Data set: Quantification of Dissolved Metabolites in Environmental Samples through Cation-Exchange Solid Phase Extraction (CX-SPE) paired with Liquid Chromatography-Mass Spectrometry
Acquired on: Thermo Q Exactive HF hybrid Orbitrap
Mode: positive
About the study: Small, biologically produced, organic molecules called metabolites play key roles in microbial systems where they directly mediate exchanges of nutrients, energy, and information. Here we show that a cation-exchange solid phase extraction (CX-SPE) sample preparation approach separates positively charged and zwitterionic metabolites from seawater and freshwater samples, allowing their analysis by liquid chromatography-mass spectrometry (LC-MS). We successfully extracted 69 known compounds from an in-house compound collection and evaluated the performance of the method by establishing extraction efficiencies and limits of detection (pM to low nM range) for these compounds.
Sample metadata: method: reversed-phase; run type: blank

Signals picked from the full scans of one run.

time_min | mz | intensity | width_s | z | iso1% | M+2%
1.25 | 211.108 | 2.0e5 | 4 | - | - | -
1.25 | 146.118 | 1.5e5 | 3 | - | - | -
1.26 | 110.522 | 1.0e5 | 5 | - | - | -
1.26 | 119.049 | 1.7e5 | 3 | - | - | -
1.26 | 197.063 | 1.0e5 | 4 | - | - | -
1.27 | 99.081 | 1.7e5 | 3 | - | - | -
1.27 | 220.133 | 1.6e5 | 3 | - | - | -
1.27 | 137.096 | 1.5e5 | 4 | - | - | -
1.27 | 282.170 | 4.0e5 | 8 | 1 | 15 | -
1.27 | 155.107 | 1.3e5 | 12 | - | - | -
1.27 | 107.542 | 1.0e5 | 2 | - | - | -
1.27 | 169.122 | 9.7e4 | 6 | - | - | -
1.27 | 151.112 | 8.6e4 | 5 | - | - | -
1.28 | 141.037 | 5.0e5 | 4 | - | - | -
1.28 | 130.086 | 3.4e5 | 5 | - | - | -
1.28 | 221.070 | 2.6e5 | 3 | - | - | -
1.28 | 197.100 | 1.1e5 | 3 | - | - | -
1.28 | 219.032 | 2.0e5 | 2 | - | - | -
1.28 | 137.057 | 1.5e5 | 3 | - | - | -
1.28 | 321.159 | 8.6e4 | 2 | - | - | -
1.28 | 99.014 | 8.3e4 | 4 | - | - | -
1.29 | 244.086 | 4.3e5 | 3 | - | - | -
1.29 | 139.050 | 3.3e5 | 3 | - | - | -
1.29 | 120.057 | 1.1e5 | 3 | - | - | -
1.29 | 206.085 | 9.1e4 | 3 | - | - | -
1.29 | 140.034 | 2.7e5 | 4 | - | - | -
1.29 | 183.099 | 2.6e5 | 3 | - | - | -
1.29 | 107.086 | 2.0e5 | 4 | - | - | -
1.29 | 129.062 | 1.9e5 | 3 | - | - | -
1.29 | 226.180 | 1.4e5 | 3 | - | - | -
1.29 | 110.522 | 1.3e5 | 2 | - | - | -
1.29 | 140.570 | 1.2e5 | 3 | - | - | -
1.30 | 125.096 | 4.0e5 | 3 | - | - | -
1.30 | 304.006 | 1.8e5 | 3 | - | - | -
1.30 | 149.940 | 1.3e5 | 18 | - | - | -
1.30 | 345.033 | 1.2e5 | 3 | - | - | -
1.30 | 180.138 | 1.2e5 | 4 | - | - | -
1.30 | 195.115 | 1.1e5 | 3 | - | - | -
1.30 | 260.095 | 1.1e5 | 3 | - | - | -
1.30 | 430.026 | 9.7e4 | 5 | - | - | -
1.30 | 322.017 | 8.9e4 | 3 | - | - | -
1.30 | 278.175 | 8.8e4 | 6 | - | - | -
1.30 | 214.253 | 8.8e4 | 4 | - | - | -
1.30 | 206.175 | 8.1e4 | 3 | - | - | -
1.31 | 107.050 | 4.6e5 | 4 | - | - | -
1.31 | 106.066 | 4.1e5 | 3 | - | - | -
1.31 | 222.503 | 1.1e5 | 4 | - | - | -
1.31 | 264.159 | 5.3e5 | 3 | 1 | 19 | -
1.31 | 115.087 | 3.0e5 | 3 | - | - | -
1.31 | 252.196 | 1.9e5 | 3 | - | - | -
1.31 | 264.123 | 1.1e5 | 11 | - | - | -
1.31 | 277.105 | 1.0e5 | 3 | - | - | -
1.31 | 156.040 | 1.0e5 | 3 | - | - | -
1.32 | 99.045 | 3.3e5 | 4 | - | - | -
1.32 | 533.000 | 1.3e5 | 4 | - | - | -
1.32 | 139.052 | 1.1e5 | 2 | - | - | -
1.32 | 133.086 | 9.0e4 | 3 | - | - | -
1.32 | 179.128 | 8.7e4 | 3 | - | - | -
1.33 | 208.028 | 1.3e5 | 3 | - | - | -
1.33 | 223.108 | 1.2e5 | 6 | - | - | -
1.33 | 138.555 | 7.7e4 | 4 | - | - | -
1.34 | 170.081 | 2.3e5 | 4 | - | - | -
1.34 | 298.201 | 1.5e5 | 3 | - | - | -
1.34 | 275.110 | 1.4e5 | 3 | - | - | -
1.34 | 344.228 | 1.0e5 | 5 | - | - | -
1.34 | 303.142 | 1.0e5 | 4 | - | - | -
1.34 | 209.139 | 1.0e5 | 3 | - | - | -
1.34 | 316.197 | 3.3e5 | 4 | 1 | 17 | -
1.34 | 270.155 | 2.5e5 | 3 | - | - | -
1.34 | 253.128 | 2.4e5 | 3 | - | - | -
1.34 | 110.522 | 1.5e5 | 5 | - | - | -
1.34 | 134.064 | 9.9e4 | 4 | - | - | -
1.34 | 179.082 | 9.4e4 | 4 | - | - | -
1.35 | 258.080 | 4.4e5 | 3 | 1 | 12 | -
1.35 | 298.186 | 3.5e5 | 3 | - | - | -
1.35 | 127.076 | 2.9e5 | 5 | - | - | -
1.35 | 206.118 | 1.9e5 | 42 | - | - | -
1.35 | 99.014 | 8.3e4 | 6 | - | - | -
1.35 | 250.180 | 2.3e5 | 3 | - | - | -
1.35 | 239.103 | 1.6e5 | 3 | - | - | -
1.35 | 394.989 | 1.1e5 | 4 | - | - | -
1.35 | 304.023 | 9.8e4 | 3 | - | - | -
1.36 | 266.175 | 3.0e5 | 5 | - | - | -
1.36 | 305.044 | 1.8e5 | 3 | - | - | -
1.36 | 242.094 | 1.4e5 | 3 | - | - | -
1.36 | 336.181 | 1.2e5 | 3 | - | - | -
1.36 | 435.090 | 1.1e5 | 2 | - | - | -
1.36 | 272.095 | 1.1e5 | 3 | - | - | -
1.36 | 235.075 | 9.5e4 | 4 | - | - | -
1.36 | 145.029 | 7.8e4 | 1 | - | - | -
1.36 | 185.130 | 7.8e4 | 2 | - | - | -
1.36 | 298.006 | 4.5e5 | 3 | - | - | -
1.36 | 116.017 | 3.8e5 | 3 | - | - | -
1.36 | 316.016 | 3.2e5 | 3 | - | - | -
1.36 | 367.027 | 2.9e5 | 3 | - | - | -
1.36 | 312.012 | 2.4e5 | 4 | - | - | -
1.36 | 150.085 | 2.2e5 | 3 | - | - | -
1.36 | 204.066 | 1.9e5 | 3 | - | - | -
1.36 | 326.001 | 1.8e5 | 3 | - | - | -
1.36 | 279.995 | 1.6e5 | 3 | - | - | -
1.36 | 244.986 | 1.5e5 | 4 | - | - | -
1.36 | 378.021 | 1.5e5 | 3 | - | - | -
1.36 | 218.048 | 1.5e5 | 2 | - | - | -
1.36 | 340.965 | 1.4e5 | 3 | - | - | -
1.36 | 109.065 | 1.4e5 | 15 | - | - | -
1.36 | 252.144 | 1.4e5 | 3 | - | - | -
1.36 | 164.071 | 1.3e5 | 3 | - | - | -
1.36 | 330.022 | 1.3e5 | 3 | - | - | -
1.36 | 480.010 | 1.2e5 | 2 | - | - | -
1.36 | 513.009 | 1.1e5 | 2 | - | - | -
1.36 | 353.997 | 1.1e5 | 3 | - | - | -
1.36 | 452.116 | 9.8e4 | 2 | - | - | -
1.36 | 323.055 | 9.5e4 | 3 | - | - | -
1.36 | 326.217 | 9.2e4 | 4 | - | - | -
1.36 | 493.078 | 9.1e4 | 3 | - | - | -
1.36 | 346.071 | 8.6e4 | 3 | - | - | -
1.36 | 187.039 | 8.2e4 | 2 | - | - | -
1.36 | 381.992 | 7.9e4 | 3 | - | - | -
1.37 | 183.102 | 2.9e5 | 3 | - | - | -
1.37 | 332.999 | 2.0e5 | 4 | - | - | -
1.37 | 327.039 | 1.7e5 | 3 | - | - | -
1.37 | 160.097 | 1.4e5 | 3 | - | - | -
1.37 | 135.055 | 1.4e5 | 3 | - | - | -
1.37 | 432.042 | 1.1e5 | 4 | - | - | -
1.37 | 344.011 | 1.1e5 | 3 | - | - | -
1.37 | 127.089 | 1.1e5 | 4 | - | - | -
1.37 | 151.075 | 9.7e4 | 28 | - | - | -
1.37 | 178.123 | 9.2e4 | 10 | - | - | -
1.37 | 264.181 | 8.8e4 | 2 | - | - | -
1.37 | 256.191 | 8.0e4 | 2 | - | - | -
1.37 | 270.134 | 7.7e4 | 7 | - | - | -
1.37 | 145.016 | 2.1e5 | 3 | - | - | -
1.37 | 109.089 | 1.7e5 | 4 | - | - | -
1.37 | 139.075 | 1.7e5 | 6 | - | - | -
1.37 | 242.085 | 1.2e5 | 5 | - | - | -
1.37 | 213.925 | 1.2e5 | 3 | - | - | -
1.38 | 208.133 | 4.9e5 | 8 | - | - | -
1.39 | 182.154 | 4.7e5 | 12 | 1 | 15 | -
1.39 | 200.165 | 3.2e5 | 7 | - | - | -
1.39 | 97.040 | 1.7e5 | 3 | - | - | -
1.39 | 253.064 | 1.6e5 | 3 | - | - | -
1.39 | 288.127 | 8.2e4 | 6 | - | - | -
1.39 | 111.068 | 7.8e4 | 5 | - | - | -
1.39 | 240.160 | 2.6e5 | 5 | - | - | -
1.39 | 148.073 | 1.5e5 | 4 | - | - | -
1.39 | 143.070 | 1.3e5 | 7 | - | - | -
1.40 | 113.060 | 3.6e5 | 5 | - | - | -
1.40 | 137.060 | 1.6e5 | 9 | - | - | -
1.40 | 183.015 | 1.3e5 | 3 | - | - | -
1.40 | 260.059 | 1.2e5 | 4 | - | - | -
1.40 | 254.102 | 9.5e4 | 3 | - | - | -
1.40 | 222.505 | 8.7e4 | 3 | - | - | -
1.40 | 379.027 | 8.4e4 | 3 | - | - | -
1.41 | 228.160 | 4.6e5 | 4 | - | - | -
1.41 | 112.076 | 2.2e5 | 3 | - | - | -
1.41 | 226.039 | 1.4e5 | 4 | - | - | -
1.41 | 179.107 | 1.3e5 | 3 | - | - | -
1.41 | 219.113 | 1.1e5 | 4 | - | - | -
1.41 | 310.201 | 1.1e5 | 9 | - | - | -
1.41 | 196.060 | 1.0e5 | 4 | - | - | -
1.41 | 149.060 | 9.6e4 | 6 | - | - | -
1.41 | 156.113 | 5.3e5 | 3 | - | - | -
1.41 | 186.113 | 3.0e5 | 3 | - | - | -
1.41 | 127.039 | 1.6e5 | 3 | - | - | -
1.41 | 121.101 | 1.6e5 | 3 | - | - | -
1.41 | 270.170 | 1.5e5 | 8 | - | - | -
1.41 | 197.941 | 1.4e5 | 3 | - | - | -
1.41 | 168.102 | 1.2e5 | 5 | - | - | -
1.41 | 178.050 | 1.0e5 | 4 | - | - | -
1.41 | 173.081 | 9.5e4 | 3 | - | - | -
1.42 | 129.055 | 1.1e5 | 5 | - | - | -
1.42 | 134.036 | 1.1e5 | 3 | - | - | -
1.42 | 195.113 | 2.1e5 | 3 | - | - | -
1.42 | 138.055 | 2.1e5 | 7 | - | - | -
1.42 | 155.994 | 8.7e4 | 15 | - | - | -
1.42 | 327.033 | 7.8e4 | 3 | - | - | -
1.43 | 239.176 | 2.8e5 | 2 | - | - | -
1.43 | 155.045 | 1.9e5 | 4 | - | - | -
1.43 | 391.039 | 1.3e5 | 3 | - | - | -
1.43 | 294.207 | 1.2e5 | 5 | - | - | -
1.43 | 368.059 | 7.8e4 | 2 | - | - | -
1.43 | 350.012 | 1.5e5 | 3 | - | - | -
1.43 | 110.522 | 1.4e5 | 2 | - | - | -
1.43 | 410.000 | 8.4e4 | 4 | - | - | -
1.44 | 294.170 | 8.8e4 | 26 | - | - | -
1.44 | 236.165 | 4.2e5 | 5 | 1 | 16 | -
1.44 | 194.081 | 1.3e5 | 4 | - | - | -
1.44 | 160.133 | 1.3e5 | 3 | - | - | -
1.44 | 227.074 | 1.2e5 | 2 | - | - | -
1.45 | 244.100 | 1.2e5 | 3 | - | - | -
1.45 | 225.094 | 8.2e4 | 7 | - | - | -
1.45 | 136.051 | 1.8e5 | 3 | - | - | -
1.46 | 110.522 | 1.4e5 | 4 | - | - | -
1.46 | 224.092 | 7.9e4 | 13 | - | - | -
1.47 | 124.076 | 4.3e5 | 5 | - | - | -
1.47 | 226.180 | 1.4e5 | 5 | - | - | -
1.47 | 197.117 | 9.3e4 | 3 | - | - | -
1.47 | 252.196 | 3.5e5 | 3 | - | - | -
1.48 | 155.118 | 2.1e5 | 3 | - | - | -
1.48 | 136.076 | 1.0e5 | 6 | - | - | -
1.48 | 202.086 | 2.9e5 | 3 | - | - | -
1.48 | 217.126 | 1.4e5 | 6 | - | - | -
1.49 | 214.180 | 1.1e5 | 10 | - | - | -
1.49 | 155.053 | 2.7e5 | 5 | - | - | -
1.49 | 99.014 | 1.0e5 | 3 | - | - | -
1.49 | 146.081 | 8.1e4 | 3 | - | - | -
1.50 | 127.050 | 9.2e4 | 4 | - | - | -
1.50 | 227.110 | 2.4e5 | 11 | - | - | -
1.50 | 264.163 | 1.6e5 | 2 | - | - | -
1.50 | 201.095 | 1.3e5 | 3 | - | - | -
1.50 | 318.170 | 9.0e4 | 6 | - | - | -
1.51 | 169.050 | 1.2e5 | 4 | - | - | -
1.51 | 152.071 | 3.4e5 | 3 | - | - | -
1.51 | 209.139 | 9.7e4 | 3 | - | - | -
1.52 | 282.207 | 1.1e5 | 9 | - | - | -
1.52 | 234.080 | 8.4e4 | 3 | - | - | -
1.52 | 148.039 | 2.2e5 | 3 | - | - | -
1.52 | 284.186 | 2.1e5 | 4 | - | - | -
1.52 | 168.138 | 1.9e5 | 6 | - | - | -
1.52 | 129.111 | 1.0e5 | 9 | - | - | -
1.53 | 154.086 | 2.6e5 | 4 | - | - | -
1.53 | 176.034 | 1.8e5 | 3 | - | - | -
1.53 | 179.128 | 1.3e5 | 3 | - | - | -
1.53 | 194.045 | 9.2e4 | 3 | - | - | -
1.54 | 141.055 | 1.1e5 | 5 | - | - | -
1.54 | 196.154 | 7.7e4 | 3 | - | - | -
1.55 | 141.066 | 1.3e5 | 3 | - | - | -
1.55 | 160.097 | 1.3e5 | 3 | - | - | -
1.55 | 257.121 | 1.1e5 | 3 | - | - | -
1.55 | 154.050 | 9.4e4 | 13 | - | - | -
1.55 | 171.102 | 9.6e4 | 4 | - | - | -
1.55 | 261.079 | 8.6e4 | 6 | - | - | -
1.56 | 250.144 | 3.5e5 | 5 | 1 | 16 | -
1.56 | 210.113 | 3.4e5 | 4 | 1 | 17 | -
1.56 | 183.149 | 1.3e5 | 3 | - | - | -
1.56 | 129.102 | 1.0e5 | 4 | - | - | -
1.56 | 255.170 | 9.7e4 | 3 | - | - | -
1.56 | 174.953 | 1.3e5 | 315 | - | - | -
1.57 | 110.522 | 1.5e5 | 8 | - | - | -
1.57 | 166.144 | 9.4e4 | 4 | - | - | -
1.57 | 194.175 | 5.1e5 | 3 | 1 | 9 | -
1.57 | 141.091 | 3.2e5 | 3 | - | - | -
1.57 | 131.107 | 1.6e5 | 3 | - | - | -
1.57 | 174.076 | 1.2e5 | 3 | - | - | -
1.58 | 113.096 | 2.3e5 | 3 | - | - | -
1.58 | 240.123 | 1.6e5 | 4 | - | - | -
1.58 | 117.091 | 8.6e4 | 4 | - | - | -
1.58 | 173.129 | 1.8e5 | 2 | - | - | -
1.58 | 260.095 | 1.2e5 | 2 | - | - | -
1.59 | 238.144 | 2.5e5 | 7 | - | - | -
1.59 | 248.186 | 1.9e5 | 4 | - | - | -
1.59 | 185.038 | 1.4e5 | 3 | - | - | -
1.60 | 167.107 | 2.1e5 | 18 | - | - | -
1.60 | 225.110 | 1.1e5 | 12 | - | - | -
1.60 | 222.504 | 1.0e5 | 19 | - | - | -
1.60 | 185.117 | 9.3e4 | 13 | - | - | -
1.60 | 145.000 | 9.1e4 | 172 | - | - | -
1.61 | 296.149 | 3.7e5 | 6 | - | - | -
1.61 | 246.183 | 1.7e5 | 3 | - | - | -
1.61 | 123.055 | 8.8e4 | 4 | - | - | -
1.62 | 216.096 | 3.1e5 | 56 | - | - | -
1.62 | 196.133 | 2.9e5 | 4 | - | - | -
1.62 | 292.154 | 1.9e5 | 4 | - | - | -
1.62 | 191.074 | 1.5e5 | 3 | - | - | -
1.62 | 171.065 | 1.1e5 | 7 | - | - | -
1.62 | 213.277 | 8.5e4 | 6 | - | - | -
1.62 | 201.095 | 4.2e5 | 3 | - | - | -
1.62 | 167.045 | 3.1e5 | 3 | - | - | -
1.62 | 227.175 | 1.6e5 | 3 | - | - | -
1.62 | 241.101 | 9.0e4 | 4 | - | - | -
1.62 | 327.174 | 8.5e4 | 2 | - | - | -
1.62 | 250.180 | 7.9e4 | 4 | - | - | -
1.63 | 176.013 | 2.9e5 | 287 | - | - | -
1.63 | 238.180 | 1.1e5 | 8 | - | - | -
1.63 | 136.073 | 2.3e5 | 4 | - | - | -
1.63 | 261.152 | 1.4e5 | 4 | - | - | -
1.63 | 159.149 | 1.3e5 | 4 | - | - | -
1.63 | 160.133 | 1.2e5 | 4 | - | - | -
1.63 | 96.081 | 1.1e5 | 5 | - | - | -
1.63 | 321.131 | 9.1e4 | 4 | - | - | -
1.63 | 131.930 | 9.0e4 | 124 | - | - | -
1.64 | 142.123 | 1.4e5 | 4 | - | - | -
1.64 | 161.065 | 1.3e5 | 3 | - | - | -
1.64 | 158.118 | 3.9e5 | 4 | - | - | -
1.64 | 156.102 | 3.5e5 | 7 | - | - | -
1.64 | 218.139 | 1.9e5 | 4 | - | - | -
1.64 | 288.160 | 1.5e5 | 4 | - | - | -
1.64 | 236.092 | 9.6e4 | 5 | - | - | -
1.65 | 222.149 | 3.5e5 | 3 | - | - | -
1.65 | 360.223 | 7.8e4 | 5 | - | - | -
1.66 | 258.116 | 2.1e5 | 4 | - | - | -
1.66 | 99.014 | 9.6e4 | 13 | - | - | -
1.66 | 174.055 | 1.1e5 | 4 | - | - | -
1.67 | 351.032 | 3.3e5 | 4 | 1 | 16 | -
1.67 | 369.043 | 1.3e5 | 4 | - | - | -
1.67 | 184.003 | 1.1e5 | 66 | - | - | -
1.67 | 293.124 | 8.2e4 | 4 | - | - | -
1.67 | 363.009 | 8.0e4 | 5 | - | - | -
1.67 | 392.059 | 2.8e5 | 3 | 1 | 21 | -
1.67 | 342.213 | 1.5e5 | 3 | - | - | -
1.67 | 282.207 | 1.2e5 | 5 | - | - | -
1.67 | 367.005 | 1.2e5 | 3 | - | - | -
1.68 | 314.181 | 4.4e5 | 3 | 1 | 10 | -
1.68 | 115.076 | 3.1e5 | 9 | - | - | -
1.68 | 297.154 | 1.0e5 | 7 | - | - | -
1.68 | 183.988 | 7.7e4 | 4 | - | - | -
1.68 | 192.538 | 1.6e5 | 3 | - | - | -
1.68 | 139.982 | 1.5e5 | 186 | - | - | -
1.68 | 180.066 | 1.2e5 | 4 | - | - | -
1.69 | 294.207 | 4.0e5 | 6 | 1 | 22 | -
1.69 | 155.070 | 2.4e5 | 4 | - | - | -
1.69 | 205.097 | 1.6e5 | 5 | - | - | -
1.69 | 213.110 | 1.2e5 | 4 | - | - | -
1.69 | 201.543 | 1.2e5 | 3 | - | - | -
1.69 | 190.036 | 1.0e5 | 3 | - | - | -
1.69 | 222.505 | 9.8e4 | 10 | - | - | -
1.69 | 191.128 | 1.1e5 | 4 | - | - | -
1.69 | 280.064 | 8.6e4 | 3 | - | - | -
1.70 | 296.222 | 2.3e5 | 4 | 1 | 21 | -
1.70 | 236.186 | 1.3e5 | 4 | - | - | -
1.71 | 110.522 | 1.6e5 | 4 | - | - | -
1.71 | 207.076 | 8.9e4 | 3 | - | - | -
1.71 | 264.196 | 4.2e5 | 3 | 1 | 22 | -
1.71 | 271.917 | 8.5e4 | 129 | - | - | -
1.72 | 190.144 | 1.2e5 | 4 | - | - | -
1.72 | 149.035 | 1.1e5 | 295 | - | - | -
1.72 | 147.055 | 9.9e4 | 4 | - | - | -
1.72 | 110.522 | 1.3e5 | 3 | - | - | -
1.72 | 196.170 | 9.9e4 | 46 | - | - | -
1.73 | 97.515 | 1.0e5 | 125 | - | - | -
1.73 | 168.102 | 1.6e5 | 7 | - | - | -
1.73 | 245.136 | 7.9e4 | 7 | - | - | -
1.74 | 172.956 | 3.4e5 | 357 | - | - | -
1.74 | 290.139 | 7.8e4 | 7 | - | - | -
1.74 | 199.097 | 7.7e4 | 3 | - | - | -
1.74 | 114.074 | 8.0e4 | 4 | - | - | -
1.75 | 176.071 | 3.0e5 | 3 | - | - | -
1.75 | 153.001 | 1.1e5 | 3 | - | - | -
1.75 | 160.133 | 1.0e5 | 5 | - | - | -
1.76 | 125.060 | 5.3e5 | 3 | 1 | 7 | -
1.76 | 193.144 | 3.9e5 | 6 | 1 | 10 | -
1.76 | 143.070 | 1.4e5 | 4 | - | - | -
1.76 | 214.180 | 1.2e5 | 9 | - | - | -
1.76 | 210.170 | 1.1e5 | 5 | - | - | -
1.76 | 238.201 | 4.0e5 | 6 | 1 | 12 | -
1.76 | 278.175 | 8.2e4 | 6 | - | - | -
1.77 | 166.086 | 2.5e5 | 6 | - | - | -
1.77 | 110.522 | 1.4e5 | 1 | - | - | -
1.78 | 244.100 | 2.6e5 | 3 | - | - | -
1.78 | 99.014 | 1.1e5 | 2 | - | - | -
1.78 | 155.082 | 1.1e5 | 3 | - | - | -
1.79 | 113.060 | 3.8e5 | 6 | - | - | -
1.80 | 178.086 | 1.7e5 | 6 | - | - | -
1.80 | 130.032 | 1.4e5 | 4 | - | - | -
1.80 | 110.522 | 1.5e5 | 6 | - | - | -
1.81 | 130.159 | 1.8e5 | 4 | - | - | -
1.81 | 135.067 | 3.8e5 | 4 | - | - | -
1.81 | 99.014 | 9.2e4 | 3 | - | - | -
1.82 | 117.103 | 4.0e5 | 5 | - | - | -
1.82 | 177.066 | 1.0e5 | 3 | - | - | -
1.82 | 129.091 | 4.6e5 | 3 | - | - | -
1.82 | 160.097 | 4.5e5 | 5 | 1 | 8 | -
1.82 | 111.081 | 3.4e5 | 4 | - | - | -
1.82 | 150.055 | 8.6e4 | 4 | - | - | -
1.83 | 121.029 | 1.3e5 | 3 | - | - | -
1.83 | 182.079 | 9.1e4 | 4 | - | - | -
1.83 | 278.139 | 8.9e4 | 12 | - | - | -
1.84 | 224.128 | 4.4e5 | 9 | 1 | 12 | -
1.84 | 184.540 | 1.5e5 | 55 | - | - | -
1.85 | 97.065 | 2.8e5 | 6 | - | - | -
1.86 | 293.124 | 1.8e5 | 5 | - | - | -
1.86 | 163.050 | 1.2e5 | 3 | - | - | -
1.86 | 232.154 | 1.9e5 | 5 | - | - | -
1.86 | 248.128 | 9.7e4 | 6 | - | - | -
1.86 | 137.071 | 7.7e4 | 3 | - | - | -
1.87 | 259.075 | 1.6e5 | 3 | - | - | -
1.87 | 262.111 | 1.5e5 | 4 | - | - | -
1.87 | 163.039 | 1.5e5 | 4 | - | - | -
1.87 | 140.071 | 9.3e4 | 4 | - | - | -
1.87 | 222.505 | 8.7e4 | 8 | - | - | -
1.87 | 183.989 | 8.2e4 | 8 | - | - | -
1.88 | 201.095 | 9.4e4 | 4 | - | - | -
1.88 | 180.066 | 7.7e4 | 5 | - | - | -
1.88 | 261.116 | 3.8e5 | 3 | 1 | 15 | -
1.88 | 183.102 | 2.5e5 | 4 | - | - | -
1.88 | 153.066 | 8.4e4 | 4 | - | - | -
1.89 | 246.170 | 1.5e5 | 4 | - | - | -
1.89 | 312.217 | 1.0e5 | 3 | - | - | -
1.89 | 242.175 | 2.5e5 | 13 | - | - | -
1.89 | 110.522 | 1.4e5 | 2 | - | - | -
1.89 | 155.994 | 8.7e4 | 27 | - | - | -
1.90 | 351.032 | 1.8e5 | 4 | - | - | -
1.90 | 369.043 | 1.1e5 | 3 | - | - | -
1.91 | 392.059 | 1.5e5 | 3 | - | - | -
1.91 | 367.005 | 8.9e4 | 3 | - | - | -
1.91 | 99.014 | 8.1e4 | 2 | - | - | -
1.91 | 114.964 | 7.9e4 | 104 | - | - | -
1.91 | 125.084 | 2.7e5 | 3 | - | - | -
1.91 | 110.522 | 1.4e5 | 2 | - | - | -
1.91 | 174.113 | 8.0e4 | 10 | - | - | -
